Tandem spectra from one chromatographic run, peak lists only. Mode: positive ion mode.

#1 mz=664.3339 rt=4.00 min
[241.1556, 48];[284.1375, 55];[343.1677, 81];[344.1841, 42];[372.1944, 77];[416.1862, 166];[417.1855, 66];[425.2594, 104];[540.2622, 44];[664.3336, 1000]

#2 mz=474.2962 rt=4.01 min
[194.1040, 49];[207.1146, 90];[313.1940, 79];[331.2003, 266];[332.2056, 53];[346.1493, 45];[348.2051, 90];[349.2129, 60];[472.2821, 157];[474.2953, 1000]

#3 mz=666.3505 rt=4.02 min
[148.0737, 83];[275.1742, 98];[343.1651, 164];[370.1737, 82];[372.1945, 100];[416.1797, 239];[417.1888, 181];[425.2557, 194];[664.3305, 701];[666.3506, 1000]

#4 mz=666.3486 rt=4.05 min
[275.1747, 245];[276.1784, 79];[325.1506, 86];[344.1696, 79];[416.1790, 94];[417.1902, 111];[425.2495, 97];[469.2459, 125];[664.3554, 99];[666.3509, 1000]

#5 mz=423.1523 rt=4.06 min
[146.0403, 62];[148.0716, 85];[152.0522, 104];[166.0858, 1000];[283.0981, 92];[340.1820, 66];[350.6653, 77];[359.1707, 68];[363.1266, 66];[423.1581, 300]

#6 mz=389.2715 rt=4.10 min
[147.1123, 168];[197.1330, 253];[234.1496, 123];[252.1889, 142];[335.2338, 258];[353.2458, 1000];[354.2465, 166];[371.2613, 676];[372.2643, 473];[389.2678, 496]

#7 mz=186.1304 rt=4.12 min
[75.0264, 222];[95.0150, 162];[127.0945, 249];[128.0928, 99];[145.1014, 318];[161.1013, 102];[163.1151, 1000];[181.1252, 466];[182.1219, 144];[186.1325, 219]

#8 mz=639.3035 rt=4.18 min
[221.1439, 253];[257.1300, 236];[301.1576, 1000];[303.1357, 306];[328.1449, 274];[371.1633, 233];[429.1635, 413];[431.1823, 434];[516.2352, 417];[639.2964, 851]

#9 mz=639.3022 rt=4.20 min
[287.1462, 132];[299.1360, 126];[301.1537, 1000];[328.1413, 159];[429.1668, 882];[430.1693, 165];[431.1791, 409];[432.1808, 124];[516.2321, 175];[639.3035, 821]

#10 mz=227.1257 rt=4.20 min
[150.9719, 65];[153.9538, 107];[161.9439, 71];[163.9467, 81];[181.9532, 110];[186.9551, 75];[199.9273, 65];[204.9486, 71];[227.1244, 1000]

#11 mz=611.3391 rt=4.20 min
[180.1021, 1000];[181.1042, 98];[303.1693, 486];[304.1741, 106];[305.1862, 210];[484.2452, 104];[489.2741, 87];[568.2258, 201];[586.2339, 134];[611.3440, 193]

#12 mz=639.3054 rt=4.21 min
[180.1044, 155];[257.1286, 157];[295.1516, 157];[301.1547, 1000];[302.1593, 222];[329.1518, 213];[429.1629, 558];[430.1765, 249];[431.1819, 625];[639.2999, 640]

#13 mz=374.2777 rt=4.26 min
[143.0910, 53];[159.1211, 62];[199.1494, 141];[211.1466, 53];[213.1629, 95];[241.1930, 82];[255.2122, 79];[355.2650, 1000];[356.2650, 362];[374.2748, 233]

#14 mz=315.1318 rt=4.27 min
[168.0686, 92];[188.0742, 74];[199.0842, 106];[213.1011, 88];[214.1033, 82];[256.1150, 89];[269.1277, 85];[273.1230, 88];[287.1384, 186];[315.1329, 1000]

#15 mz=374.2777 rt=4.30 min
[145.0993, 90];[161.1296, 102];[215.1784, 89];[309.2569, 584];[310.2611, 221];[337.2507, 244];[338.2560, 92];[355.2621, 1000];[356.2660, 349];[374.2765, 75]

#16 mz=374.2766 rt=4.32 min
[147.1174, 117];[213.1641, 106];[227.1792, 82];[261.1834, 82];[309.2592, 307];[310.2646, 135];[337.2523, 155];[355.2635, 1000];[356.2674, 288];[374.2790, 204]

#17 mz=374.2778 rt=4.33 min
[133.1015, 73];[145.0999, 64];[147.1167, 96];[247.1701, 71];[309.2576, 237];[310.2604, 92];[337.2491, 138];[355.2628, 1000];[356.2668, 282];[374.2759, 211]

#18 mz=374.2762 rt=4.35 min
[85.0656, 78];[133.1030, 81];[147.1178, 100];[247.1725, 92];[309.2601, 304];[310.2580, 78];[337.2512, 103];[355.2632, 1000];[356.2683, 198];[374.2763, 150]

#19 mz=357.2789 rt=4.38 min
[95.0866, 154];[161.1291, 212];[163.1490, 160];[203.1789, 104];[247.1656, 178];[261.1819, 118];[297.2198, 120];[337.2557, 176];[355.2652, 369];[357.2806, 1000]

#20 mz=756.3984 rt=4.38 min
[166.0802, 145];[310.1524, 159];[310.1756, 145];[312.1720, 142];[343.1588, 152];[344.1686, 249];[507.2369, 152];[712.4018, 166];[754.3807, 564];[756.3956, 1000]

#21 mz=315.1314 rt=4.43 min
[162.0604, 76];[173.0757, 90];[188.1063, 114];[189.0199, 112];[231.1196, 82];[249.2166, 88];[252.1058, 82];[270.1406, 88];[273.1247, 124];[315.1308, 1000]

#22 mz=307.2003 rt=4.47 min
[120.0842, 58];[136.0730, 79];[164.1255, 77];[165.1100, 72];[248.1835, 58];[267.1266, 72];[269.2296, 103];[289.1912, 233];[305.1711, 62];[307.2010, 1000]

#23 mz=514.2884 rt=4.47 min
[76.0383, 970];[142.9379, 191];[166.1235, 158];[185.1312, 146];[213.1663, 140];[229.1912, 170];[414.3129, 170];[416.3224, 179];[421.2397, 361];[514.2834, 1000]

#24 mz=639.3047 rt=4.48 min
[301.1530, 427];[302.1572, 111];[328.1359, 115];[329.1521, 136];[413.1763, 99];[429.1669, 387];[431.1838, 266];[432.1898, 79];[516.2404, 168];[639.3033, 1000]

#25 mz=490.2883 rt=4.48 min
[289.2203, 137];[291.1591, 130];[357.2832, 534];[358.2807, 155];[359.2863, 134];[373.1619, 130];[423.0554, 121];[468.1039, 121];[471.3139, 158];[490.2933, 1000]

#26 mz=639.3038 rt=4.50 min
[204.0866, 107];[209.1297, 132];[301.1534, 875];[302.1613, 169];[328.1408, 105];[429.1643, 419];[430.1671, 225];[431.1793, 388];[516.2336, 244];[639.3018, 1000]

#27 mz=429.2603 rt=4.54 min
[139.0361, 25];[185.1281, 18];[190.1440, 19];[238.0695, 18];[272.2151, 18];[301.1488, 23];[303.1599, 18];[353.2463, 23];[427.2445, 178];[429.2627, 1000]

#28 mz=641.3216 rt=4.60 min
[214.1501, 170];[229.1332, 188];[301.1544, 900];[302.1539, 283];[321.1446, 173];[429.1670, 293];[431.1770, 398];[516.2369, 492];[639.2969, 1000];[641.3282, 285]

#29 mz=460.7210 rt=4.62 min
[166.0831, 159];[279.9107, 119];[312.1147, 254];[330.1251, 157];[332.1418, 194];[337.1536, 427];[341.1595, 136];[343.1634, 142];[363.1840, 138];[460.7194, 1000]

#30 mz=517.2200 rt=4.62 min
[89.0581, 132];[142.9372, 1000];[143.1079, 82];[162.1377, 118];[250.1880, 75];[253.0955, 82];[324.2894, 96];[375.3390, 82];[417.3244, 113];[447.2991, 80]

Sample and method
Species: Homo sapiens
Mass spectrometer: maXis
Study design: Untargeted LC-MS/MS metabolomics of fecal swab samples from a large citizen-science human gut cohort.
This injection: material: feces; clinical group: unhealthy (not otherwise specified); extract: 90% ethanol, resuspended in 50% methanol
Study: AmericanGut3K dataset
Keywords: Fecal
